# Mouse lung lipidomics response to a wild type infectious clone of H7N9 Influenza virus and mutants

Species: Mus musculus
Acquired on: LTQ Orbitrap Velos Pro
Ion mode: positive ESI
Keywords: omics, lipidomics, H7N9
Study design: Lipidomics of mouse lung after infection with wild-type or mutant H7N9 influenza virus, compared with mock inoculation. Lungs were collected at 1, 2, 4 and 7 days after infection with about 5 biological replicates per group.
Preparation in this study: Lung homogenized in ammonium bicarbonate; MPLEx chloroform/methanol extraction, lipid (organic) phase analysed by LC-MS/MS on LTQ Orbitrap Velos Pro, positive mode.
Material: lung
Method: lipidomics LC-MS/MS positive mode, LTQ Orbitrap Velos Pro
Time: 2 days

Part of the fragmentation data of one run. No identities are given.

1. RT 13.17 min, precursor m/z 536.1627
strong (>30%): 149.0442 281.0500 299.0606 415.0351
medium (5-30%): 167.0548 184.0725 221.0833 223.0626 239.0941 341.0165 344.9747 359.0272 503.1053
weak (<5%): 147.0648 225.0414 297.0807 326.9641 417.8549 476.8679

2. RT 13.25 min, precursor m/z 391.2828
strong (>30%): 113.0574 148.9758 279.1072
medium (5-30%): 71.0893 166.9978 261.0793 373.3283
weak (<5%): 259.3152 279.8781 328.1382 335.2404 346.2553 374.3106

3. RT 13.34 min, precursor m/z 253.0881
strong (>30%): 194.9842 210.9968 235.1465
medium (5-30%): 169.0173 177.0597 179.1695 193.1473 197.1499 207.1783 217.1840 225.1266
weak (<5%): 97.0129 125.1321 133.0826 136.9832 139.0948 151.1069 155.0827 165.0241 175.0003 183.1091 209.1126 212.0143 218.0966

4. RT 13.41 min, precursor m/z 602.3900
strong (>30%): 544.4433 584.4977 585.5309
medium (5-30%): 249.2158 317.8231 339.3394 341.2751 432.4611 501.3979 503.4299 504.5573 521.3947 539.3929 541.4355 542.3634 543.4449 557.5103 558.5193 566.4589 567.4150 572.3462 583.3358
weak (<5%): 414.2992 514.3482 526.4911 529.3679 545.2670 594.0336

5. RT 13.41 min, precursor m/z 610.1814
strong (>30%): 184.0723 355.0682
medium (5-30%): 149.0441 221.0832 239.0938 281.0497 285.0082 299.0604 400.9833 415.0342 418.9939 425.3241
weak (<5%): 167.0545 266.9977 344.9747

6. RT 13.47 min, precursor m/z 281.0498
strong (>30%): 221.0678 263.1851
medium (5-30%): 169.0635 235.1786 245.1464 264.1831
weak (<5%): 109.1124 111.1495 123.1289 153.1398 165.0546 205.2121 223.1440 224.2501 239.1618

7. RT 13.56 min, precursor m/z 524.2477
strong (>30%): 481.2301
medium (5-30%): 104.1066 120.9656 184.0724 186.0769 195.0020 361.2721 383.2537 401.2647 463.2199
weak (<5%): 145.9971 164.0074 176.9915 185.0759

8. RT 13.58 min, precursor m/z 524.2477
strong (>30%): 463.2082 481.2253 506.2972
medium (5-30%): 339.3034 464.1649 479.3204 482.2332 505.5065
weak (<5%): 184.0558 401.2361 461.2583 507.2582

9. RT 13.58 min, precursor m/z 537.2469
strong (>30%): 149.0442 184.0723 281.0500 283.0474 299.0604 300.0613 301.0575 322.9137 346.9724 417.0334 419.8505 478.8634
medium (5-30%): 104.1065 150.0428 151.0410 167.0545 221.0835 263.8994 282.0502 304.9041 343.0156 344.9746 360.8374 361.0249 416.0368 451.1593 453.8581 479.8674

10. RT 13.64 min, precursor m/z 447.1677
strong (>30%): 335.1161 391.1149
medium (5-30%): 141.0359 215.1036 223.0070 241.0313 258.9694 271.1741 279.1050 289.0603 335.7316 431.0899
weak (<5%): 159.0240 177.0188 243.1064 307.2503 392.0529 429.3144

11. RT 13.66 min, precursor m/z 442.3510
strong (>30%): 239.1818 383.2805 397.3154 424.3233
medium (5-30%): 123.1364 144.9883 221.2349 242.2583 245.2302 263.2372 270.2826 271.1809 299.2941 365.3745 379.3882 396.4393 425.2944
weak (<5%): 109.0708 137.0973 157.0822 161.1675 165.2005 175.2287 281.2308 361.2625 378.3103 382.2097 384.3405

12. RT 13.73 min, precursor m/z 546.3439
strong (>30%): 529.3827
medium (5-30%): 485.3029 528.3447
weak (<5%): 184.0019 361.2673 403.2315 441.2296 501.3576 530.2179

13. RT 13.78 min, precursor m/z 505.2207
strong (>30%): 487.2900 488.2888
medium (5-30%): 362.3133 364.3004 445.2925 449.0622 485.2723 486.3203
weak (<5%): 442.3113 444.2203 446.4657 459.3252 460.2137 463.3614 489.0635

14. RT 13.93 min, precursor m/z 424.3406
strong (>30%): 245.2419 407.3175 424.3441
medium (5-30%): 157.0782 161.0777 165.1335 179.1346 189.1250 230.2134 241.1522 255.1926 263.2251 267.1822 269.2686 281.2730 283.1720 295.2258 309.2438 361.2346 364.2585 365.2452 379.2048 406.2571
weak (<5%): 149.1636 175.1654 193.1848 207.1113 227.1566

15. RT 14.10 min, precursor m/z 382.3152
strong (>30%): 103.0515 175.0286 364.2313
medium (5-30%): 322.1362 325.2109 337.2139 346.2760 365.2475
weak (<5%): 222.2099 284.1316 324.2326 327.2416 333.8912 339.0764 347.2225

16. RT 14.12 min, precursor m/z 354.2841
strong (>30%): 103.0265 175.0043 337.1777
medium (5-30%): 266.9825 309.1685 336.2267

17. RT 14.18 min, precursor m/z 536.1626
strong (>30%): 149.0442 281.0500 299.0605 415.0348
medium (5-30%): 104.1067 167.0546 184.0724 221.0833 223.0625 239.0936 326.9642 341.0165 344.9747 359.0269
weak (<5%): 147.0651 225.0420 355.0674 503.1031

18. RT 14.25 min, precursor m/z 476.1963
strong (>30%): 459.0536
medium (5-30%): 369.0271 413.2814 431.2013 443.1202
weak (<5%): 169.1768 221.0453 295.1085 346.1943 395.2668 418.3910 457.7469

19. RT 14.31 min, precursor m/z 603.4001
strong (>30%): 546.3511 587.4556
medium (5-30%): 441.4160 541.2890 545.4178 559.4590 586.4774
weak (<5%): 184.0393 319.3075 331.1023 400.4052 463.3784 487.5073 499.2632 503.8653 505.2425 506.4735 519.6043 523.3406 544.1580 547.2398 561.4087 569.2616 572.4257

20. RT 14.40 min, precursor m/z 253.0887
strong (>30%): 211.0574 235.1086
medium (5-30%): 138.9898 169.0968 193.0396 194.9684 197.1841 207.2055 217.1797 225.0902
weak (<5%): 96.9925 111.1380 147.0496 151.1342 177.0779 179.1129 183.0311 209.1086 211.8885 221.1301 236.0034

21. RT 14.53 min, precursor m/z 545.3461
strong (>30%): 104.1066 184.0724
medium (5-30%): 105.1101 185.0761 527.3302 545.3405
weak (<5%): 124.9999

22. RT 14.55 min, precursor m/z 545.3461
strong (>30%): 527.3658
medium (5-30%): 184.0280 485.2318 500.2796 528.2701
weak (<5%): 185.0418 469.3996 482.4416 485.9122 487.1693 499.3797 501.2420

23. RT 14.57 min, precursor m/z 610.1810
strong (>30%): 149.0443 184.0725 221.0834 281.0500 285.0086 299.0607 355.0687
medium (5-30%): 167.0547 225.0418 239.0938 266.9979 344.9749 400.9835 418.9938
weak (<5%): 100.1116 268.9776 326.9642 359.0264 415.0355 425.3259

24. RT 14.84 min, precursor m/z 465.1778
strong (>30%): 331.1292 377.0898 387.1916 433.1519
medium (5-30%): 117.0095 181.0251 184.0724 321.0276 369.1817 409.1158
weak (<5%): 147.0201 175.0147 179.0455 231.0774 275.0666 313.1179 347.0768 447.1667

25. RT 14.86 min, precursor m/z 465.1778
strong (>30%): 387.1957 433.1859
medium (5-30%): 409.0907 447.3946 448.2374
weak (<5%): 255.2456 331.2137 377.1944 388.1811 405.2577 420.3846 434.2185

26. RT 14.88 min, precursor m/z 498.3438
strong (>30%): 184.0724 185.0760 186.0768
medium (5-30%): 104.1066
weak (<5%): 480.3341

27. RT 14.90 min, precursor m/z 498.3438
strong (>30%): 183.9690 184.9733 480.3245
medium (5-30%): 185.9835 435.3761 481.2873
weak (<5%): 443.1280 453.3147 478.3548

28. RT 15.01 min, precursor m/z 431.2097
strong (>30%): 98.9838 225.0428 431.2091
medium (5-30%): 95.0253 140.9858 161.0718 208.9519 225.0663 337.1911 361.0242
weak (<5%): 149.0414 161.0954 210.9493 281.1292 311.2936 343.0150 360.0311

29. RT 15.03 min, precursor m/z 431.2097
strong (>30%): 225.0515 318.9222 321.0009 343.0385
medium (5-30%): 161.1117 208.9376 237.1312 311.3406 319.9910 337.2106 341.1734 342.0486 344.1183 368.4181 371.3044 375.2050 386.3149 395.2511 413.3141
weak (<5%): 141.0003 211.0890 281.1997 322.0176 357.2285 367.3226 373.2706 385.1277 414.3799

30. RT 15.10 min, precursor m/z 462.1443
strong (>30%): 434.1546
medium (5-30%): 100.1118 244.9943 341.0161 341.3045 359.0272 377.0908 406.1237 433.1483
weak (<5%): 101.0597 116.8675 132.0092 140.9332 272.2079 291.2171 300.2386 321.0301
